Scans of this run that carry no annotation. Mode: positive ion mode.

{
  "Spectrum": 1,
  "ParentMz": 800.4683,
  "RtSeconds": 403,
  "mzs": [70.0650, 110.0712, 147.0757, 183.1490, 211.1432, 221.1037, 229.1540, 244.1282, 249.0974, 334.1855, 362.1814, 459.2341, 475.2651, 800.4650],
  "intensities": [11, 10, 9, 20, 18, 13, 61, 63, 40, 14, 85, 8, 11, 100]
}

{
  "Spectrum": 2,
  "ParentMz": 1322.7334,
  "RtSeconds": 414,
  "mzs": [298.1755, 397.2443, 455.2652, 468.3181, 496.3114, 583.3234, 827.4277, 926.4977, 950.5690, 1078.6268, 1322.7325],
  "intensities": [2, 5, 4, 2, 16, 6, 32, 2, 2, 6, 100]
}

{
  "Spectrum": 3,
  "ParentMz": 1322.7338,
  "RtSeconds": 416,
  "mzs": [397.2451, 496.3134, 827.4283, 1322.7332],
  "intensities": [4, 10, 25, 100]
}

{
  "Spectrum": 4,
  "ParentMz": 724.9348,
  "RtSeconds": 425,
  "mzs": [70.0649, 110.0707, 183.1478, 211.1439, 213.1231, 229.1541, 298.1757, 340.1600, 453.2449, 505.7914, 558.3365, 722.3928, 724.9329],
  "intensities": [12, 11, 17, 25, 7, 16, 3, 9, 10, 4, 5, 15, 100]
}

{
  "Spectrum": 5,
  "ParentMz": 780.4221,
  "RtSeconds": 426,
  "mzs": [70.0644, 110.0706, 183.1489, 211.1437, 229.1544, 244.1278, 261.1235, 408.1897, 780.4189],
  "intensities": [11, 8, 20, 34, 13, 16, 15, 5, 100]
}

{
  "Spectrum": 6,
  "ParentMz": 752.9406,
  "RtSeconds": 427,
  "mzs": [70.0647, 126.0546, 195.1125, 215.1395, 229.1543, 263.1382, 308.1967, 326.2071, 360.1909, 459.2589, 750.4414, 751.4359, 752.9406],
  "intensities": [6, 2, 2, 5, 3, 27, 2, 5, 100, 3, 3, 3, 18]
}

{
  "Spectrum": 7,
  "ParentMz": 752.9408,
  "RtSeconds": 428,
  "mzs": [70.0648, 126.0544, 183.1494, 215.1383, 263.1381, 360.1910, 409.2433, 459.2593, 537.3028, 621.8738, 638.3499, 750.4296, 751.4377],
  "intensities": [4, 2, 2, 3, 26, 100, 1, 4, 1, 1, 2, 1, 2]
}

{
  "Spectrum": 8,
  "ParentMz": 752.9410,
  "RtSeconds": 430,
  "mzs": [70.0649, 126.0542, 195.1120, 211.1436, 229.1545, 263.1380, 308.1959, 360.1906, 459.2585, 638.3512, 751.4351, 752.9397],
  "intensities": [4, 1, 2, 2, 1, 25, 2, 100, 4, 2, 2, 15]
}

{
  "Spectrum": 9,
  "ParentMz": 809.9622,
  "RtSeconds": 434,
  "mzs": [70.0645, 200.1395, 215.1388, 228.1335, 263.1382, 360.1909, 459.2588, 809.9604],
  "intensities": [3, 3, 1, 1, 20, 100, 4, 18]
}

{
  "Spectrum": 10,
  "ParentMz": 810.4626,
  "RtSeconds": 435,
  "mzs": [70.0648, 126.0543, 195.1120, 200.1388, 228.1341, 263.1385, 308.1965, 360.1909, 459.2599, 638.3493],
  "intensities": [2, 1, 2, 3, 2, 20, 2, 100, 4, 2]
}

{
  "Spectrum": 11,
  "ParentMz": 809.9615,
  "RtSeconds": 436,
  "mzs": [70.0649, 200.1393, 228.1334, 263.1384, 308.1962, 360.1910, 459.2597, 638.3503],
  "intensities": [2, 3, 2, 18, 2, 100, 4, 2]
}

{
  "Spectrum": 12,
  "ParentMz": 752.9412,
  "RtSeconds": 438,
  "mzs": [70.0647, 72.0803, 126.0543, 195.1123, 211.1436, 263.1382, 308.1963, 360.1908, 361.1941, 409.2440, 459.2592, 638.3497, 751.4344, 752.9405],
  "intensities": [4, 2, 1, 2, 2, 23, 2, 100, 22, 1, 5, 2, 2, 12]
}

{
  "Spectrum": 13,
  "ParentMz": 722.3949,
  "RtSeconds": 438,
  "mzs": [70.0646, 171.1128, 199.1071, 229.1541, 244.1295, 298.1755, 344.1800, 397.2441, 722.3942],
  "intensities": [11, 9, 15, 19, 3, 26, 12, 16, 100]
}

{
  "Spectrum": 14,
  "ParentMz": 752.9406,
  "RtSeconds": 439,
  "mzs": [70.0648, 72.0804, 195.1121, 197.1277, 211.1434, 263.1381, 264.1418, 308.1957, 360.1909, 361.1939, 459.2591, 638.3500, 751.4340, 752.9404],
  "intensities": [4, 2, 2, 2, 2, 24, 4, 2, 100, 21, 5, 2, 2, 12]
}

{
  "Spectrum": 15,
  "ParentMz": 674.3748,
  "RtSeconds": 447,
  "mzs": [70.0648, 110.0708, 136.0747, 183.1487, 211.1432, 217.1334, 229.1541, 233.1278, 261.1228, 337.2220, 365.2161, 615.3593, 674.3748],
  "intensities": [15, 14, 12, 18, 18, 11, 9, 14, 14, 4, 3, 5, 100]
}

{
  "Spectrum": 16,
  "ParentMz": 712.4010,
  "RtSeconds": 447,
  "mzs": [70.0650, 147.0756, 229.1537, 244.1283, 344.1809, 712.3990],
  "intensities": [9, 10, 13, 100, 5, 26]
}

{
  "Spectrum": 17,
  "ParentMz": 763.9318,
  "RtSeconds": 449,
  "mzs": [70.0648, 126.0546, 183.1490, 211.1433, 229.1539, 263.1385, 308.1966, 360.1908, 382.1724, 421.2800, 439.2917, 707.3887, 753.4390, 763.9305],
  "intensities": [13, 5, 19, 21, 23, 20, 6, 67, 3, 6, 5, 13, 3, 100]
}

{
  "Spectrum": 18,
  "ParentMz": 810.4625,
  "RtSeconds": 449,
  "mzs": [70.0644, 195.1139, 200.1387, 217.1328, 229.1532, 263.1383, 360.1905, 575.2809, 810.4605],
  "intensities": [4, 2, 3, 2, 2, 23, 100, 9, 19]
}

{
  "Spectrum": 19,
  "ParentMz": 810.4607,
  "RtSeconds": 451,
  "mzs": [70.0649, 126.0544, 197.1273, 245.1133, 263.1387, 360.1911, 575.2827, 810.4572],
  "intensities": [5, 3, 3, 21, 24, 100, 5, 18]
}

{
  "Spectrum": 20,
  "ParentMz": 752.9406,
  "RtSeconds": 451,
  "mzs": [70.0647, 72.0803, 126.0545, 195.1120, 197.1276, 211.1436, 263.1383, 308.1958, 360.1909, 361.1940, 459.2590, 638.3488, 751.4332, 752.9401],
  "intensities": [4, 2, 2, 2, 1, 2, 25, 2, 100, 20, 4, 2, 1, 11]
}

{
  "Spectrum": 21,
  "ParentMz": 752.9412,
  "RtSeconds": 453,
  "mzs": [70.0648, 72.0802, 126.0546, 183.1492, 195.1123, 197.1280, 211.1435, 263.1382, 308.1968, 360.1907, 409.2440, 459.2588, 638.3511, 751.4331],
  "intensities": [4, 2, 2, 1, 2, 2, 2, 26, 2, 100, 1, 4, 1, 2]
}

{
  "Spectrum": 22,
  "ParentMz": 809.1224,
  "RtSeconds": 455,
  "mzs": [70.0648, 101.0703, 197.1275, 245.1128, 342.1795, 360.1914, 455.2639, 583.3215, 799.9669, 809.1207],
  "intensities": [9, 5, 5, 100, 7, 48, 6, 12, 7, 66]
}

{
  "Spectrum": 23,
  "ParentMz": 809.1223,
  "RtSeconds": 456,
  "mzs": [70.0648, 101.0716, 197.1272, 230.1138, 245.1127, 360.1910, 455.2630, 583.3240, 799.4690, 809.1225],
  "intensities": [12, 4, 5, 6, 100, 30, 6, 12, 6, 66]
}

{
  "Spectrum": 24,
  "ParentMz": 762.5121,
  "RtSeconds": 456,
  "mzs": [70.0649, 110.0709, 126.0539, 183.1491, 211.1437, 229.1544, 263.1386, 308.1970, 324.2287, 360.1909, 421.2798, 439.2916, 762.5104],
  "intensities": [33, 8, 7, 45, 64, 100, 25, 14, 13, 32, 17, 5, 77]
}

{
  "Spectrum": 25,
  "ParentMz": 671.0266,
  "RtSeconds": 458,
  "mzs": [70.0645, 183.1483, 229.1540, 236.1376, 671.0236],
  "intensities": [41, 32, 25, 11, 100]
}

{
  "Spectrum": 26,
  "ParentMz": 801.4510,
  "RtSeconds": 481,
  "mzs": [70.0642, 229.1540, 263.1389, 360.1913, 696.3976, 801.4497],
  "intensities": [5, 4, 24, 100, 8, 17]
}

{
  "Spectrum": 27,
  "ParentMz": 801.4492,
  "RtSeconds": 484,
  "mzs": [70.0647, 229.1530, 263.1392, 360.1914, 459.2581, 696.3968],
  "intensities": [4, 4, 18, 100, 4, 9]
}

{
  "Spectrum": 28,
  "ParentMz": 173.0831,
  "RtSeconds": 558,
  "mzs": [91.0543, 117.0686, 130.0652, 144.0804, 173.0829],
  "intensities": [2, 6, 21, 82, 100]
}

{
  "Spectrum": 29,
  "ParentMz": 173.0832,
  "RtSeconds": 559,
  "mzs": [91.0541, 117.0689, 130.0647, 144.0803, 173.0829],
  "intensities": [3, 5, 19, 88, 100]
}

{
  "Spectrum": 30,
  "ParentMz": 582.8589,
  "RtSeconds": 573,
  "mzs": [376.2591, 395.2322, 404.2385, 582.8579],
  "intensities": [5, 100, 38, 52]
}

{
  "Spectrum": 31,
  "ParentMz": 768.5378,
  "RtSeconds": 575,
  "mzs": [376.2588, 393.2854, 395.2322, 398.2408, 404.2384, 582.8569],
  "intensities": [53, 20, 12, 100, 5, 9]
}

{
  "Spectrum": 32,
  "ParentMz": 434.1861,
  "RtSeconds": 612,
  "mzs": [119.0853, 135.0805, 166.0381, 185.0110, 300.1119, 367.1485, 415.2110],
  "intensities": [100, 30, 9, 8, 22, 25, 15]
}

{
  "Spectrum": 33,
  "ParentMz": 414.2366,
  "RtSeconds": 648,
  "mzs": [91.0544, 119.0855, 135.0802, 396.2266, 414.2367],
  "intensities": [3, 63, 5, 24, 100]
}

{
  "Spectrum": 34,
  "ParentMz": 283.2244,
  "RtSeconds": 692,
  "mzs": [173.0838, 186.0916],
  "intensities": [100, 21]
}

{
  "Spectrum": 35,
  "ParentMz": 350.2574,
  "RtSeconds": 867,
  "mzs": [90.0148, 112.0279, 112.9911, 131.0012, 231.1423, 295.1945, 350.2564],
  "intensities": [8, 86, 7, 54, 64, 24, 100]
}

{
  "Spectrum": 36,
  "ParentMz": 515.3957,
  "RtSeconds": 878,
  "mzs": [95.0852, 112.0276, 131.0012, 231.1424, 295.1941, 313.2044, 350.2562, 515.3934],
  "intensities": [5, 31, 15, 50, 21, 16, 100, 39]
}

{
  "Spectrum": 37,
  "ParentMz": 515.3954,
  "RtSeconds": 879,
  "mzs": [71.0850, 85.1005, 112.0276, 131.0013, 149.0108, 194.1234, 223.0476, 231.1422, 295.1938, 313.2035, 350.2567, 359.2619, 387.2404, 515.3936],
  "intensities": [3, 5, 27, 11, 2, 2, 22, 38, 22, 13, 100, 2, 17, 35]
}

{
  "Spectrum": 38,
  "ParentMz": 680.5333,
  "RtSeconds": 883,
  "mzs": [231.1415, 350.2567, 353.2650, 515.3936],
  "intensities": [15, 76, 100, 34]
}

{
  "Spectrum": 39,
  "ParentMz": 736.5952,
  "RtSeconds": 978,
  "mzs": [245.1579, 378.2882, 381.2958, 557.4406],
  "intensities": [4, 35, 100, 19]
}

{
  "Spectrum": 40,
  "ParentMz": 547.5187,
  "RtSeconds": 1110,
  "mzs": [95.0846, 210.1843, 227.2106, 547.5173],
  "intensities": [4, 100, 17, 21]
}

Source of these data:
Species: Burkholderia ambifaria
Acquired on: impact II
Preparation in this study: Culture extracts by ethyl acetate or SPE, LC-MS/MS on a Bruker impact II QTOF, centroided mzXML, feature-based molecular networking with MZmine 2.
Run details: time: 48 h; strain: HI4274; medium: LB; treatment: untreated control; extract: solid-phase extraction
Title: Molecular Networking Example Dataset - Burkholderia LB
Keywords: Burkholderia, ornibactin
